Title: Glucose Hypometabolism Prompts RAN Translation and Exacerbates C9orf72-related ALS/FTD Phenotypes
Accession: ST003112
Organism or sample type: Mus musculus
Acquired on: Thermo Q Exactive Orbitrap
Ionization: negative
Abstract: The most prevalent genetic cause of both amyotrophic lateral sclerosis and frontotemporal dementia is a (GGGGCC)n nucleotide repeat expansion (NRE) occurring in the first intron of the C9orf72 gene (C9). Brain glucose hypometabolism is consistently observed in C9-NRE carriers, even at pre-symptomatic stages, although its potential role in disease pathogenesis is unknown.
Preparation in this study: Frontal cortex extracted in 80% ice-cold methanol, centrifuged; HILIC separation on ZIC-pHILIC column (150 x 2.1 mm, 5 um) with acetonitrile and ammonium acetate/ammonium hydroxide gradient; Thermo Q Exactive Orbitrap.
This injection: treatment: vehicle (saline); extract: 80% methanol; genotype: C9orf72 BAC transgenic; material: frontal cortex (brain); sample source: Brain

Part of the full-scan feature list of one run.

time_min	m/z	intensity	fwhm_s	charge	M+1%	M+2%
12.22	257.176	4.2e4	5	-	-	-
12.22	261.073	3.4e4	6	-	-	-
12.22	112.023	2.1e4	9	-	-	-
12.24	201.025	1.4e5	20	-	-	-
12.24	187.025	6.5e4	11	-	-	-
12.24	127.040	5.8e4	26	-	-	-
12.24	215.993	5.0e4	14	-	-	-
12.24	154.062	4.4e4	7	-	-	-
12.24	278.025	4.3e4	5	-	-	-
12.24	448.004	4.2e4	7	-	-	-
12.24	221.060	3.7e4	6	-	-	-
12.24	390.981	3.3e4	6	-	-	-
12.24	253.086	3.2e4	6	-	-	-
12.24	256.236	2.8e4	10	-	-	-
12.24	127.997	2.7e4	56	-	-	-
12.26	112.004	1.1e5	171	-	-	-
12.26	156.998	8.1e4	24	-	-	-
12.26	260.023	5.0e4	18	-	-	-
12.26	131.090	4.7e4	15	-	-	-
12.26	467.035	4.2e4	10	-	-	-
12.26	96.987	2.8e4	6	-	-	-
12.26	155.071	2.4e4	14	-	-	-
12.28	522.087	1.2e5	7	-	-	-
12.28	192.023	1.1e5	20	-	-	-
12.28	618.084	8.0e4	12	-	-	-
12.28	628.056	7.8e4	7	-	-	-
12.28	164.071	6.2e4	23	-	-	-
12.28	232.979	5.3e4	9	-	-	-
12.28	121.039	4.6e4	15	-	-	-
12.28	127.999	2.8e4	15	-	-	-
12.28	100.985	2.6e4	9	-	-	-
12.28	122.033	2.5e4	11	-	-	-
12.30	366.067	2.4e5	14	1	17	-
12.30	384.078	1.1e5	16	-	-	-
12.30	369.021	6.8e4	6	-	-	-
12.30	361.018	4.6e4	6	-	-	-
12.30	600.086	3.9e4	15	-	-	-
12.30	203.067	3.8e4	9	-	-	-
12.30	139.051	3.5e4	21	-	-	-
12.30	138.031	3.0e4	12	-	-	-
12.30	284.267	2.7e4	12	-	-	-
12.30	379.028	2.6e4	7	-	-	-
12.30	119.000	2.4e4	14	-	-	-
12.30	153.055	2.2e4	7	-	-	-
12.32	404.060	2.9e5	6	-	-	-
12.32	331.984	2.2e5	5	-	-	-
12.32	231.027	1.1e5	10	-	-	-
12.32	127.003	7.9e4	10	-	-	-
12.32	125.900	5.9e4	14	-	-	-
12.32	95.025	5.0e4	14	-	-	-
12.32	130.039	4.5e4	11	-	-	-
12.32	439.049	4.4e4	5	-	-	-
12.32	293.999	4.0e4	5	-	-	-
12.32	237.124	4.0e4	16	-	-	-
12.32	188.056	3.8e4	17	-	-	-
12.32	186.040	3.1e4	6	-	-	-
12.32	169.062	3.0e4	16	-	-	-
12.32	89.002	2.9e4	14	-	-	-
12.32	150.056	2.8e4	48	-	-	-
12.32	119.025	2.8e4	7	-	-	-
12.32	262.093	2.7e4	10	-	-	-
12.32	87.045	2.7e4	12	-	-	-
12.32	577.058	2.1e4	6	-	-	-
12.32	427.053	2.0e4	6	-	-	-
12.34	247.039	8.9e4	11	-	-	-
12.34	157.050	7.5e4	27	-	-	-
12.34	165.040	5.2e4	19	-	-	-
12.34	421.038	4.4e4	6	-	-	-
12.34	155.035	4.3e4	12	-	-	-
12.34	459.031	3.9e4	5	-	-	-
12.34	137.986	2.8e4	20	-	-	-
12.34	182.045	2.7e4	14	-	-	-
12.34	543.029	2.5e4	5	-	-	-
12.34	139.040	2.2e4	15	-	-	-
12.34	239.140	2.1e4	12	-	-	-
12.34	115.051	2.1e4	15	-	-	-
12.34	123.045	1.9e4	10	-	-	-
12.36	402.994	3.3e5	6	-	-	-
12.36	96.966	2.0e5	4	-	-	-
12.36	266.967	1.9e5	6	-	-	-
12.36	542.993	9.7e4	9	-	-	-
12.36	523.998	9.1e4	7	-	-	-
12.36	253.050	7.6e4	12	-	-	-
12.36	159.030	7.0e4	15	-	-	-
12.36	704.050	4.8e4	6	-	-	-
12.36	254.034	4.8e4	6	-	-	-
12.36	96.963	4.6e4	10	-	-	-
12.36	364.944	4.0e4	6	-	-	-
12.36	314.993	3.3e4	11	-	-	-
12.36	166.014	3.3e4	12	-	-	-
12.36	151.026	2.3e4	112	-	-	-
12.38	369.994	2.0e5	7	-	-	-
12.38	202.035	1.0e5	10	-	-	-
12.38	176.926	8.7e4	9	-	-	-
12.38	147.946	6.0e4	15	-	-	-
12.38	254.958	4.5e4	20	-	-	-
12.38	421.005	3.1e4	5	-	-	-
12.38	640.970	3.1e4	5	-	-	-
12.38	428.856	2.9e4	24	-	-	-
12.40	198.917	1.5e5	19	-	-	-
12.40	514.824	7.1e4	7	-	-	-
12.40	308.057	7.0e4	20	-	-	-
12.40	415.845	6.2e4	6	-	-	-
12.40	268.983	5.8e4	7	-	-	-
12.40	386.973	5.7e4	6	-	-	-
12.40	110.036	4.8e4	17	-	-	-
12.40	226.012	4.7e4	16	-	-	-
12.40	546.887	4.1e4	5	-	-	-
12.40	242.047	3.8e4	11	-	-	-
12.40	149.024	3.7e4	12	-	-	-
12.40	115.015	3.4e4	7	-	-	-
12.42	158.925	2.4e5	12	-	-	-
12.42	398.885	1.5e5	12	-	-	-
12.42	404.052	1.4e5	23	-	-	-
12.42	496.863	8.9e4	12	-	-	-
12.42	392.904	8.5e4	9	-	-	-
12.42	144.030	8.2e4	321	-	-	-
12.42	322.000	8.1e4	10	-	-	-
12.42	175.946	7.3e4	12	-	-	-
12.42	138.980	6.6e4	6	-	-	-
12.42	448.911	6.3e4	14	-	-	-
12.42	151.051	6.1e4	69	-	-	-
12.42	232.902	5.1e4	14	-	-	-
12.42	193.035	4.9e4	12	-	-	-
12.42	171.103	4.7e4	19	-	-	-
12.42	270.986	4.7e4	34	-	-	-
12.42	397.889	4.4e4	9	-	-	-
12.42	202.072	3.8e4	41	-	-	-
12.42	147.049	3.3e4	9	-	-	-
12.42	89.046	3.3e4	16	-	-	-
12.44	424.965	2.7e5	12	-	-	-
12.44	586.853	2.1e5	12	-	-	-
12.44	134.943	1.8e5	15	-	-	-
12.44	237.988	1.5e5	16	-	-	-
12.44	109.041	1.4e5	329	-	-	-
12.44	684.830	1.0e5	11	-	-	-
12.44	187.001	7.8e4	14	-	-	-
12.44	124.004	7.4e4	324	-	-	-
12.44	221.066	6.3e4	323	-	-	-
12.44	94.990	6.0e4	52	-	-	-
12.44	522.942	5.0e4	10	-	-	-
12.44	185.081	4.8e4	16	-	-	-
12.44	73.232	4.2e4	9	-	-	-
12.44	732.721	4.1e4	9	-	-	-
12.46	194.953	2.5e5	16	-	-	-
12.46	176.944	1.4e5	12	-	-	-
12.46	510.858	1.4e5	27	-	-	-
12.46	140.976	1.3e5	18	-	-	-
12.46	176.942	1.3e5	14	-	-	-
12.46	96.975	9.2e4	12	-	-	-
12.46	194.961	8.3e4	11	-	-	-
12.46	485.101	8.0e4	12	-	-	-
12.46	191.056	6.6e4	176	-	-	-
12.46	286.981	6.2e4	9	-	-	-
12.46	316.868	5.8e4	7	-	-	-
12.46	96.959	5.6e4	12	-	-	-
12.46	231.016	5.5e4	12	-	-	-
12.46	165.067	4.9e4	58	-	-	-
12.46	474.812	4.4e4	6	-	-	-
12.46	97.101	3.9e4	10	-	-	-
12.46	782.807	3.7e4	6	-	-	-
12.46	194.915	3.5e4	10	-	-	-
12.46	255.913	3.2e4	6	-	-	-
12.46	80.963	3.1e4	14	-	-	-
12.46	517.998	1.9e4	6	-	-	-
12.49	96.945	2.6e5	12	-	-	-
12.49	420.021	2.1e5	11	1	16	-
12.49	194.875	1.9e5	14	-	-	-
12.49	96.995	1.8e5	9	-	-	-
12.49	173.009	1.7e5	16	-	-	-
12.49	195.020	1.2e5	14	-	-	-
12.49	176.873	6.3e4	15	-	-	-
12.49	194.963	4.6e4	9	-	-	-
12.49	194.925	3.6e4	7	-	-	-
12.49	176.951	3.1e4	13	-	-	-
12.49	100.012	3.1e4	9	-	-	-
12.49	140.046	3.0e4	15	-	-	-
12.51	252.018	2.7e5	13	-	-	-
12.51	96.974	1.7e5	18	-	-	-
12.51	194.930	7.3e4	11	-	-	-
12.51	652.755	6.7e4	15	-	-	-
12.51	98.967	6.7e4	44	-	-	-
12.51	96.975	5.4e4	15	-	-	-
12.51	176.999	4.5e4	10	-	-	-
12.53	139.015	6.1e4	130	-	-	-
12.53	323.048	4.8e4	9	-	-	-
12.53	154.051	4.8e4	310	-	-	-
12.53	330.879	3.5e4	18	-	-	-
12.53	387.092	3.0e4	9	-	-	-
12.55	302.056	8.9e4	9	-	-	-
12.55	363.037	7.8e4	10	-	-	-
12.55	125.900	6.1e4	10	-	-	-
12.55	157.087	5.7e4	326	-	-	-
12.55	151.061	5.7e4	319	-	-	-
12.55	454.976	5.7e4	14	-	-	-
12.55	342.983	3.9e4	10	-	-	-
12.55	159.004	3.4e4	11	-	-	-
12.55	152.046	3.1e4	8	-	-	-
12.57	111.020	3.1e5	180	-	-	-
12.57	122.025	2.0e5	58	-	-	-
